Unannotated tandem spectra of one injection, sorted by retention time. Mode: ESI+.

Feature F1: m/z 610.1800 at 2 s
low: 149.0450,167.0555,225.0431,281.0515,344.9764,371.1020,373.0815,400.9849,415.0368,418.9958,489.0563 | mid: 221.0845,239.0950,285.0099,299.0621 | high: 355.0704

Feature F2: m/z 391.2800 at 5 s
low: 111.1398,149.9617,169.1561,259.0127,260.2332,277.2658,278.3372,280.1211,303.0636,307.1936,310.1564,318.8346,331.8606,333.2150,334.0138,345.9272,346.8097,348.0760,349.3374,350.7891,355.4117,364.3347,374.0767 | mid: 167.0323,261.1076,373.2710 | high: 149.0147,279.1482

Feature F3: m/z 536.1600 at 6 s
low: 221.0845,223.0637,225.0429,239.0951,297.0831,326.9660,341.0182,355.0716 | mid: 149.0450,167.0556,344.9766,359.0290,503.1074 | high: 281.0515,299.0621,415.0370

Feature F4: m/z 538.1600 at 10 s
low: 169.0524,221.0856,223.0651,225.0558,239.0947,322.9154,343.0174,345.9764,359.0297,505.1026 | mid: 150.0441,151.0417,167.0557,281.0515,282.0520,300.0630,344.9772,346.9742,361.0268,415.0363,416.0369,419.8530,478.8658 | high: 149.0451,283.0487,299.0620,301.0592,417.0352

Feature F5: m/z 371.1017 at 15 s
low: 129.0257,147.1218,177.1406,241.2399,273.0786,281.0197,283.3404,292.9422,297.1057,299.0986,311.0983,313.1784,325.1035,326.2480,335.3008,354.1769,362.3809 | mid: 259.0979,353.1013 | high: 355.0735

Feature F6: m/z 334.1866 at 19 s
low: 123.1379,143.1496,153.1240,155.1644,169.1443,228.2772,275.3457,278.2221,298.2375 | mid: 101.0804,113.1042,115.0900,139.0297,149.0935,157.1304,167.0900,171.1594,183.0877,203.9621,241.1945,253.1603,263.2375,289.2162,292.2851,299.2100 | high: 271.1490,316.1108,317.1510

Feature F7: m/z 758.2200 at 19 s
low: 90.8879,134.1026,153.0867,196.7647,223.0631,272.1743,285.0111,295.1019,344.9721,475.0047,527.9470,566.0441,752.2300 | mid: 167.0556,221.0843,225.0426,239.0949,341.0179,429.0897,503.1082 | high: 149.0450,281.0514,299.0620,355.0704,359.0287,415.0368

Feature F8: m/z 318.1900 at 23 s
low: 97.1324,109.0897,113.1491,115.0293,165.1166,184.1330,186.0921,199.1592,225.1883,234.0899,251.2583,258.2670,259.1551,261.1779,265.0147,274.2080,275.2240,283.2387,297.3510,301.7925,310.1858,313.9769 | mid: 99.0585,157.1910,215.2179,255.0418,300.1436 | high: 301.1357

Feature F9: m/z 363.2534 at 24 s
low: 123.1432,163.1494,183.2232,223.0073,225.1594,233.2043,235.1779,237.1198,263.1768,278.1073,295.2631,299.3723,300.9944,305.2112,317.0817,318.2201,319.1844,335.1439,336.0573 | mid: 99.0551,149.0760,265.1836,302.9890,321.2177,327.2921,346.1939 | high: 247.0812,345.2038

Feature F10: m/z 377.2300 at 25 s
low: 137.0022,145.1244,157.9537,161.1621,165.1606,198.9943,229.1935,229.8940,251.2028,271.2516,277.1671,286.0240,290.0887,303.2104,315.1736,318.2558,319.1231,324.2209,334.9298,347.1441,368.7430 | mid: 247.1819,314.0018,317.0588,333.0652,341.2027 | high: 359.2382,360.1635

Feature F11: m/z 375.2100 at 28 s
low: 247.1647,255.1784,262.9992,290.2945,295.2724,303.1313,311.3211,313.1601 | mid: 155.1537,195.1672,211.2522,239.2095,245.2547,258.0483,265.0607,273.9485,284.8773,287.0969,293.1989,298.1484,301.8327,317.3359,319.1719,330.9681,359.1052 | high: 315.0541,357.1983,358.2031

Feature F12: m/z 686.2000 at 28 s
low: 226.0431,407.8218,421.0002 | mid: 167.0570,221.0852,223.0782,227.0402,239.0947,281.0525,285.0089,286.0111,299.0625,301.0599,342.0193,356.0701,429.0895,430.0892,476.9978 | high: 149.0451,225.0430,341.0180,343.0157,355.0703,357.0676,359.0292,360.0288,361.0267,431.0887

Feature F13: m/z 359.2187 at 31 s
low: 157.2036,164.1704,209.1139,215.1288,227.1638,249.3103,261.1073,271.1031,311.1064 | mid: 115.1289,197.0484,219.0420,239.2383,285.2574,299.0495,300.1790,301.1739,301.9234,313.3145,314.2314,314.9980,316.9368,318.0394,319.0579,323.2906,328.6738 | high: 341.0721,342.1352

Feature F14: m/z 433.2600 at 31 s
low: 122.0035,212.9479,222.8966,241.8877,320.9200,322.9162,425.9245 | mid: 208.9534,210.9505 | high: 98.9844

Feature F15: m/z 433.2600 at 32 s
low: 208.9621,235.1718,260.9348,289.3315,309.1665,313.1054,322.0320,324.0204,343.2126,344.1392,345.0233,359.0557,370.1732,371.0219,373.0760,387.3852,388.1900,389.2066,391.1076,397.2496,398.4468,417.2595 | mid: 210.9360,318.9579,415.1748,416.2922 | high: 320.9294,322.9806

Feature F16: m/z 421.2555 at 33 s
low: 115.1242,236.0836,236.9410,241.0788,257.3247,324.9540,347.2860 | mid: 209.2397,231.1947,301.1205,307.1763,332.0410,334.3240,346.1599,358.2283,358.9456,361.1113,362.0618,363.3108,375.3975,377.2066,378.1254,385.2103,394.8857,403.9916,404.7690 | high: 333.2130,403.2261

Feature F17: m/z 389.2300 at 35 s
low: 97.0913,122.0651,163.0532,167.1622,184.1509,209.1765,247.2978,255.1235,257.1688,260.7718,271.1239,301.0684,326.2733,329.8868,354.3672 | mid: 229.1842,267.0968,291.1197,329.0233,343.3175,344.2807,345.1502,346.1295,347.1666,353.2925,361.3301 | high: 371.1010,372.2643

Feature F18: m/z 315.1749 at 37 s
low: 121.0646,195.1509,219.2162,237.2012,241.1904,255.2379,256.1334,259.0699,269.2755,271.7774,279.1802,282.9882,298.2920 | mid: 193.1289,297.1744 | high: 117.0865

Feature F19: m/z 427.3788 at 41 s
low: 181.1025,203.2434,266.7791,279.2359,295.2402,297.2701,309.1367,316.1593,317.0207,339.3891,341.2397,349.1898,353.2766,367.2411,373.3004,383.2702,385.2733,387.0237,392.1991,397.2553,410.0900 | mid: 111.0667,129.0602,185.0361,287.3282,315.2166,409.2036 | high: 269.1884

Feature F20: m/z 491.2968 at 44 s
low: 109.0825,123.0506,279.1006,283.2181,285.1062,291.1005,301.1844,378.2447,392.0757,392.9302,411.3619,432.1393,447.2061,448.0352,459.2266 | mid: 290.1490,299.3104,361.1634,403.1734,415.4149,420.2702,433.1762,456.2716,457.3150,474.2888,478.2511 | high: 431.0876,473.1298

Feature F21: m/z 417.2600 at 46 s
low: 284.1868 | mid: 219.1941,231.1210,255.2901,281.2691,285.1091,288.9828,299.0981,302.9234,318.9959,327.0461,329.1696,337.1855,341.1261,354.2407,358.0540,359.2544,371.2786,373.1531,375.0356,375.9932,381.1487,385.8166,400.0894,401.1139 | high: 356.9645,382.2123,399.0672

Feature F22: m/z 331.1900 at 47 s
low: 137.0511,166.1643,219.2789,221.1630,225.2566,254.0325,256.9913,258.9289,275.1029,289.2180 | mid: 133.1613,143.0892,177.0210,179.1034,183.0688,189.1882,209.1858,211.0389,226.2655,268.1872,271.0946,273.1916,285.2656,303.2159,314.1400 | high: 253.0686,255.0917,313.2479

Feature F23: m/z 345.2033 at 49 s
low: 137.1053,142.8687,167.0711,209.1224,213.1233,217.0540,225.0726,231.1582,251.0634,282.2217,283.1688,285.8398,289.2202,301.2184,302.0260,310.1479,316.0814,329.0787 | mid: 123.0045,197.0819,257.1865,285.0324,287.1863,299.2284,309.2592,328.1668 | high: 271.1096,327.1914

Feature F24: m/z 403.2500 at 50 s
low: 111.0640,137.0019,139.1290,175.1960,178.0628,284.2339,305.2580,315.2635,327.3013,330.1075,341.0377,360.9026,362.8600,374.1367,375.1191 | mid: 267.2789,271.0865,283.1614,329.3322,340.0302,343.0833,358.2425,359.1419,366.7518,368.1847,379.7748 | high: 385.1018,386.1381

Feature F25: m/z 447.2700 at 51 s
low: 85.0807,149.0638,153.0490,215.1817,301.0175,307.2842,327.2723,333.3003,341.3158,343.1828,370.7887,373.2103,383.3104,383.9176,385.0132,387.3362,389.0251,400.9199,403.9695,405.1680,412.3589,427.2763,431.9332 | mid: 289.0269,403.0738,429.1006,430.1616 | high: 431.1421

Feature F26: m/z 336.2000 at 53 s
low: 98.0181,99.0541,101.0488,109.0760,123.0806,139.0936,151.1012,154.1057,155.1129,173.1486,221.9278,237.0201,239.9825,259.1230,272.2639,291.1299 | mid: 115.0583,251.0927,276.0905,276.9694,285.2909,292.0205,294.1020,295.0438,300.3459,301.2008 | high: 318.1824,319.2361

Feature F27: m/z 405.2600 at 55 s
low: 126.9821,149.1138,260.1572,271.0167,275.3212,289.9600,316.8260,323.3010,346.9282,351.3301 | mid: 119.1033,207.2190,225.1403,264.9828,272.1885,291.1044,304.1338,305.0147,342.1972,342.9151,349.1588,360.2043,361.0702,369.1443,370.1274 | high: 345.1378,387.1226,388.2214

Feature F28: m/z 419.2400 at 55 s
low: 106.9272,142.9445,243.8664,269.0594,339.6959 | mid: 149.0232 | high: 117.0700

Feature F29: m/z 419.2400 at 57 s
low: 148.9676,212.8224,219.0638,265.1736,271.1252,281.0327,316.9583,356.3154,361.1513,377.1737,378.8467 | mid: 116.9839,193.2014,221.1617,255.0842,287.0983,314.8868,345.2001,359.0294,373.3255,374.1354,383.1432,402.2586 | high: 127.0956,275.0637,293.1424,297.1779,401.1920

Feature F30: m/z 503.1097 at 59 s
low: 183.0691,210.9182,299.1612,308.2643,341.1186,393.1562,413.1757,422.2140,426.9320,440.9408,441.9330,444.0865,455.1381,456.7719,457.9849,459.1623,460.1329,461.2956,468.2188 | mid: 221.0742,443.1114,445.4256,467.0338,469.3384,486.1259 | high: 281.0410,415.0991,485.1834

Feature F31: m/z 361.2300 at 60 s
low: 95.1080,155.1110,165.2059,179.1708,185.0892,191.1103,197.0992,211.1226,221.1603,228.2557,247.1835,259.3056,273.3237,287.3546,299.3120,300.0632,305.3244,308.3650,320.9415 | mid: 249.2495,301.0618,303.1368,316.0002,317.2671,325.1964,326.2393 | high: 343.1434,344.2694

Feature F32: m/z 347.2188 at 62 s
low: 113.0900,169.0732,199.0763,209.1570,227.1395,243.2623,260.0256,262.1165,264.0518,271.2185,286.0324,290.0512,292.2540,300.0371,302.1321,303.2113,304.0648,314.1972,316.2351,328.9401,331.8132,339.3284 | mid: 285.0440,288.1599,307.0188,313.2473,330.3565 | high: 331.1965

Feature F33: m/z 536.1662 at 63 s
low: 147.0659,221.0846,223.0639,225.0433,239.0952,297.0827,326.9660,341.0182,355.0705,503.1084 | mid: 167.0557,344.9769,359.0291 | high: 149.0451,281.0516,299.0622,415.0372

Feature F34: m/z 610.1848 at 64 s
low: 167.0556,225.0433,266.9986,344.9772,359.0286,373.0807,400.9853,418.9960,489.0559 | mid: 149.0450,221.0845,239.0952,281.0515,285.0100,299.0621,415.0371 | high: 355.0704

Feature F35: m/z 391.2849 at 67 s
low: 109.1279,255.1458,259.1108,264.1649,275.0634,278.1376,289.1259,306.1874,307.2075,311.1918,314.1178,317.2266,318.2888,331.2212,338.1438,346.2508,346.9978,348.0179,349.2290,355.3463,374.2622,374.8697 | mid: 113.1331,167.0578,261.0650,373.2301 | high: 148.9968,279.2435

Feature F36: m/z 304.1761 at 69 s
low: 97.0715,113.0825,140.9866,156.9856,165.1951,180.0791,185.1583,199.0840,210.2359,212.9417,226.1182,237.0861,242.0926,243.9153,261.8794,262.7579,266.2580,269.2769,274.3226,279.0422 | mid: 260.9433 | high: 286.8729

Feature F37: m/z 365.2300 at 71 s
low: 159.1560,189.1012,203.2451,207.1201,209.1640,211.2006,215.1233,235.1018,245.2964,248.1526,249.1644,253.0859,265.1711,268.1024,281.0025,290.9491,305.8622,307.1154,321.0990,322.1782,323.2044,329.3450,330.2773,343.7582,349.1965 | mid: 305.1041,319.3758 | high: 347.3085

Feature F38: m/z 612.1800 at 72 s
low: 151.0420,167.0554,222.0853,223.0813,240.0958,241.0919,282.0523,283.0487,286.0101,300.0624,344.9766,346.9743,415.0371,416.0387 | mid: 149.0451,221.0848,239.0952,281.0517,285.0102,287.0072,299.0621,301.0593,356.0707,402.9828,417.0359,420.9927 | high: 355.0707,357.0683

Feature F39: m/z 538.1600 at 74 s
low: 150.0438,168.0546,169.0526,224.0630,225.0598,239.0949,343.0158,345.9782,359.0301,360.0291,505.1090 | mid: 151.0417,167.0557,221.0844,223.0644,282.0521,300.0630,344.9772,346.9743,361.0263,415.0351,416.0388 | high: 149.0451,281.0516,283.0490,299.0621,301.0594,417.0352

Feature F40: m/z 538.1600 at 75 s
low: 281.0562,282.0323 | mid: 283.0424,505.0744,520.3777 | high: 521.1182

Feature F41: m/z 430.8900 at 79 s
low: 149.0480,195.1034,208.8599,210.9068,241.1464,270.1329,321.7141,341.1348,344.9300,351.2452,357.1056,361.0248,369.1080,371.0265,385.2473,387.1689,388.1452,389.1660,389.7704,395.1654,400.6785,412.3779,414.1506 | mid: 342.0701,413.1507 | high: 318.8966,320.9064,343.0731

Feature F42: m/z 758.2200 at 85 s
low: 107.1335,162.9782,285.0092,295.1017,344.9770,395.4405,474.9998,488.0863,497.6593,555.8850,560.8691,575.2465,636.3110,675.6216 | mid: 167.0555,221.0843,225.0426,239.0953,341.0172,429.0891,503.1089 | high: 149.0450,281.0512,299.0618,355.0702,359.0289,415.0368

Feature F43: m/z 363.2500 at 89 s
low: 225.2082,263.3027,267.1453,271.1452,273.1288,275.1889,277.2302,279.1555,281.2052,289.0339,290.8591,300.1152,302.0942,304.0249,304.8214,312.0797,315.1527,322.0574,327.2621,339.8959 | mid: 149.1032,265.1990,303.0471,319.1286,335.2222,346.0221 | high: 247.1241,345.1866

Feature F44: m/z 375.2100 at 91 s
low: 221.2116,271.1832,277.0300,293.1696,295.3495,301.1064,313.0072 | mid: 123.1355,197.2321,231.1688,245.0415,289.1658,294.1369,304.2033,312.0963,314.9936,316.9771,319.2856,329.2153,330.3172,331.1314,332.9715,333.9860,340.2969,347.1045,359.1694 | high: 356.9644,357.9831

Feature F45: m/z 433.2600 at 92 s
low: 101.1231,105.1023,148.8360,149.0273,212.9436,320.9206,322.9180,423.8916 | mid: 208.9533,210.9507 | high: 98.9845

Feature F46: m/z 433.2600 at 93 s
low: 123.1003,197.1977,199.1405,210.9367,275.1603,289.2053,293.0238,301.1918,311.2340,319.0515,322.1089,323.9437,343.0955,345.1902,348.1736,370.1947,371.1159,373.0057,375.2980,379.2268,388.1447,389.0320,397.1555,402.8649 | mid: 415.1658,416.3115 | high: 320.9887,322.9228

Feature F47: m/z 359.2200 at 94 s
low: 115.1529,195.2272,199.0972,212.0653,225.2297,249.0116,303.7913,327.2945 | mid: 95.0240,168.2177,198.1319,255.2472,256.2396,267.2301,271.1306,277.0262,285.1928,287.3606,298.9536,300.0801,301.3253,313.3077,314.2207,315.0665,317.0453,323.2026 | high: 341.1367,342.1315

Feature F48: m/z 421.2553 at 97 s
low: 222.1875,223.0392,225.0277,345.2617,375.3513,381.8919,391.2120 | mid: 250.1719,277.2077,294.8919,298.3503,339.3241,347.0555,358.1843,359.0050,361.1371,362.0920,363.1072,367.7270,376.0564,376.9929,378.0393,379.0570,380.0719,385.3945,393.2525,404.1749 | high: 403.1701

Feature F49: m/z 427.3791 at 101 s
low: 99.1249,111.1265,141.1388,179.1172,203.1297,251.2421,255.2840,267.1140,269.9232,281.1462,283.1138,294.9950,311.2036,316.2704,338.1148,339.1895,353.2502,367.1703,368.2028,411.1649 | mid: 129.0550,185.1519,287.2530,297.3036,409.1288,410.1028 | high: 269.1450,315.2084

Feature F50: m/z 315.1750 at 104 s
low: 121.1524,153.0813,167.1051,181.2349,187.1510,217.0412,219.0996,220.1789,227.2263,237.2224,241.0692,255.1225,257.1582,268.9885,271.1658,271.8657,298.0939 | mid: 193.1448,195.1928,297.1269 | high: 117.0250

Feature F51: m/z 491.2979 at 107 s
low: 169.1312,245.1299,281.2875,291.1796,309.2875,318.2672,327.1650,341.0832,357.1239,381.1570,384.1104,393.2445,428.3341,455.0334,456.1089,463.1109 | mid: 403.0460,415.3771,432.0105,433.3063,447.1936,448.1165,450.0916,459.3406,466.2554,474.0301 | high: 431.1829,473.1746

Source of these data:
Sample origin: Homo sapiens
Instrument: LTQ Orbitrap Velos
Treatment: icMERS-CoV infection
Method: lipidomics, positive mode, LC-MS/MS, LTQ Orbitrap Velos
Extract: MPLEx chloroform/methanol, lipid phase
Time: 48 h
Material: primary human airway epithelial cells
Project: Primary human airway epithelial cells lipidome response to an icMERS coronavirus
